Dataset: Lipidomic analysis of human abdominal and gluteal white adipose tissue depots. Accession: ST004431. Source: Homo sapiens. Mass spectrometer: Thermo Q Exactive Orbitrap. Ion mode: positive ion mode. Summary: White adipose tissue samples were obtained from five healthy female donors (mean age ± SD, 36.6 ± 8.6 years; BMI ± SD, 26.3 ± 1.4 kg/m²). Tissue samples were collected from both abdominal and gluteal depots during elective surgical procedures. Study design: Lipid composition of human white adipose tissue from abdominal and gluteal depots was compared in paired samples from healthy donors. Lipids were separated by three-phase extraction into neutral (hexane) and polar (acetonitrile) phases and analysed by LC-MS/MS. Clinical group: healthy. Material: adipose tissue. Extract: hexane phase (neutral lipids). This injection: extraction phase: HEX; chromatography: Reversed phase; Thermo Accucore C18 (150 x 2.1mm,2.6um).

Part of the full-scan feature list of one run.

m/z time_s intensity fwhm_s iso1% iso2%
275.2010 145 5.4e4 161 - -
549.4888 145 4.3e4 27 - -
380.3378 147 9.0e5 16 24 -
816.5701 147 2.5e5 539 - -
463.3038 147 1.0e5 13 - -
642.4712 147 1.0e5 248 - -
684.5769 147 7.3e4 169 - -
518.3703 147 5.4e4 35 - -
782.6508 147 4.8e4 56 - -
397.2957 150 6.1e5 16 24 -
336.3114 150 4.0e5 16 18 -
442.3535 150 3.1e5 16 27 -
340.2490 150 2.3e5 11 - -
419.2775 150 1.5e5 13 - -
368.2803 150 1.4e5 13 - -
329.2803 150 1.3e5 19 - -
271.1546 150 1.0e5 21 - -
384.3115 150 5.5e4 11 - -
312.2255 150 5.4e4 40 - -
860.7711 150 4.8e4 16 - -
640.4645 153 1.2e6 686 - -
398.3273 153 5.0e5 16 27 -
329.1729 153 3.6e5 8 - -
307.1909 153 3.4e5 13 - -
375.2512 153 3.0e5 16 - -
352.2477 153 2.6e5 13 - -
421.3365 153 1.8e5 291 - -
504.3210 153 5.8e4 67 - -
388.2622 155 1.4e6 8 - -
376.3067 155 2.9e5 286 - -
898.7880 155 6.9e4 142 - -
342.3737 155 5.9e4 72 - -
287.1491 155 5.3e4 24 - -
738.6613 155 4.7e4 29 - -
741.6443 155 4.5e4 43 - -
331.2249 158 1.9e5 16 - -
326.2695 158 1.1e5 19 - -
260.1578 158 5.3e4 21 - -
548.3472 158 5.0e4 19 - -
311.2951 161 3.1e5 13 - -
448.4160 163 1.5e5 13 - -
356.3531 163 1.4e5 16 - -
299.2223 163 1.3e5 16 - -
580.4157 166 9.7e4 91 - -
340.2847 166 5.1e4 35 - -
419.2482 166 4.9e4 16 - -
408.2309 169 3.4e5 13 - -
363.1725 169 1.0e5 13 - -
624.9443 169 6.3e4 40 - -
280.1630 169 6.2e4 61 - -
640.5170 169 4.4e4 32 - -
428.3378 171 8.4e4 19 - -
646.4552 171 7.9e4 53 - -
598.5076 171 4.8e4 19 - -
508.1900 174 1.4e5 27 39 -
602.4279 174 9.4e4 126 - -
485.1139 174 9.2e4 21 - -
384.3117 174 7.2e4 11 - -
499.0800 174 5.3e4 67 - -
463.1318 177 2.8e5 27 39 -
480.1585 177 1.6e5 27 44 -
580.9181 177 6.9e4 86 - -
358.3686 179 5.6e5 51 24 -
570.4584 179 4.3e5 235 33 -
285.3351 179 2.0e5 205 - -
544.3864 179 1.4e5 11 - -
297.0831 179 7.9e4 24 - -
267.1599 179 5.0e4 16 - -
604.4434 182 3.0e5 11 - -
323.2223 182 1.9e5 13 - -
530.3493 182 1.4e5 13 - -
351.3307 182 6.5e4 24 - -
445.1213 182 6.1e4 19 - -
747.5669 182 5.7e4 64 - -
470.8534 185 6.9e4 83 - -
426.3250 185 5.7e4 40 - -
526.4325 187 5.6e5 208 32 -
560.4172 187 4.7e5 13 - -
500.3597 187 1.5e5 13 - -
411.1728 187 1.2e5 38 - -
456.2310 187 8.4e4 11 - -
306.3005 187 6.5e4 27 - -
602.9312 187 6.4e4 75 - -
380.3379 190 4.8e5 16 20 -
465.3627 190 3.3e5 509 - -
363.3110 190 2.0e5 16 - -
289.2743 190 1.4e5 102 - -
530.3703 190 1.4e5 11 - -
536.8923 190 7.9e4 115 - -
395.7904 190 6.6e4 195 - -
766.6201 190 5.9e4 43 - -
290.8672 190 5.3e4 51 - -
331.3406 190 5.2e4 37 - -
919.8167 190 5.1e4 16 - -
516.3909 195 6.5e5 13 32 -
482.4063 195 6.0e5 248 27 -
319.2848 195 4.8e5 16 - -
336.3114 195 4.8e5 16 17 -
448.3399 195 7.5e4 136 - -
369.3847 195 5.5e4 29 - -
